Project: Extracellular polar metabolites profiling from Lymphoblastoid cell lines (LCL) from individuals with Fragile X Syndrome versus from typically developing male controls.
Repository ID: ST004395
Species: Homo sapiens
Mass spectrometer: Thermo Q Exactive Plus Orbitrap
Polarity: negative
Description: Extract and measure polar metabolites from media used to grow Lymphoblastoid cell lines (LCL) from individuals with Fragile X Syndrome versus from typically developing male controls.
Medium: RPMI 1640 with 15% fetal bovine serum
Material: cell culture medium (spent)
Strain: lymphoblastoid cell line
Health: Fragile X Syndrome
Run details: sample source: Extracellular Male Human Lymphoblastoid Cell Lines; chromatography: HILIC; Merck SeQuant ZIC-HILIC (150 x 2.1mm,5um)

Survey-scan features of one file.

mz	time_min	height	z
228.932	9.21	4.6e4	-
103.039	9.25	6.6e4	-
123.044	9.25	5.5e4	-
80.010	9.25	4.7e4	-
404.105	9.26	3.2e5	1
74.992	9.28	2.3e5	-
459.045	9.28	5.6e4	-
441.034	9.30	7.5e4	1
166.995	9.30	6.9e4	-
258.038	9.30	5.1e4	-
96.976	9.33	1.4e5	-
227.936	9.33	1.4e5	-
368.882	9.33	6.7e4	-
365.882	9.33	4.5e4	-
122.035	9.35	3.6e5	-
121.051	9.35	2.6e5	-
108.019	9.35	2.0e5	-
93.008	9.35	1.9e5	-
149.046	9.35	1.2e5	-
190.073	9.35	9.5e4	-
138.066	9.35	9.5e4	-
158.046	9.35	9.5e4	-
214.073	9.35	9.4e4	-
188.057	9.35	8.2e4	-
164.046	9.35	8.0e4	-
183.067	9.35	7.8e4	-
134.071	9.35	7.5e4	-
108.055	9.35	7.2e4	-
210.078	9.35	7.1e4	-
300.991	9.35	7.1e4	-
135.030	9.35	6.2e4	-
161.082	9.35	6.1e4	-
174.066	9.35	5.8e4	-
211.073	9.35	5.7e4	-
140.045	9.35	5.6e4	-
120.019	9.35	5.6e4	-
200.093	9.35	5.2e4	-
200.057	9.35	5.1e4	-
212.094	9.35	4.9e4	-
199.062	9.35	4.7e4	-
135.066	9.35	4.6e4	-
196.062	9.35	4.5e4	-
204.088	9.35	4.4e4	-
203.093	9.35	4.4e4	-
318.989	9.35	4.4e4	1
366.881	9.35	4.3e4	-
193.072	9.35	4.3e4	-
244.939	9.38	3.4e5	-
200.949	9.38	2.7e5	-
522.991	9.38	6.6e4	1
544.987	9.38	5.7e4	1
138.030	9.38	5.6e4	-
556.943	9.38	4.4e4	1
523.006	9.38	1.0e5	-
278.997	9.38	7.9e4	1
501.024	9.40	1.7e5	1
534.961	9.40	9.5e4	1
117.996	9.40	8.3e4	-
74.006	9.40	7.2e4	-
240.015	9.40	6.8e4	-
251.944	9.40	6.2e4	-
229.992	9.40	5.6e4	-
262.994	9.40	4.6e4	-
151.983	9.42	3.0e5	-
185.931	9.42	2.7e5	-
132.905	9.42	2.5e5	-
141.959	9.42	1.6e5	-
204.942	9.42	4.9e4	-
164.115	9.42	4.9e4	-
201.948	9.42	4.8e4	-
251.910	9.43	2.1e5	-
338.942	9.43	1.7e5	1
193.035	9.45	1.6e5	-
276.941	9.45	1.1e5	-
358.975	9.45	1.6e5	1
380.957	9.45	6.0e4	-
303.083	9.47	1.7e5	1
191.019	9.47	1.5e5	-
216.853	9.47	1.0e5	-
294.831	9.47	5.4e4	-
124.006	9.47	5.0e4	-
336.994	9.48	2.2e5	1
274.872	9.48	2.1e5	-
392.913	9.48	4.4e4	-
296.820	9.50	3.9e5	1
96.958	9.52	9.6e4	-
103.002	9.52	9.0e4	-
118.050	9.52	4.4e4	-
143.107	9.57	2.8e5	-
149.046	9.57	9.8e4	-
163.024	9.57	9.3e4	-
136.961	9.57	7.7e4	-
216.088	9.57	7.5e4	-
78.950	9.57	5.9e4	-
174.066	9.57	5.7e4	-
196.062	9.57	5.0e4	-
112.998	9.57	4.8e4	-
223.073	9.57	4.7e4	-
308.058	9.57	4.4e4	-
334.880	9.59	3.8e5	-
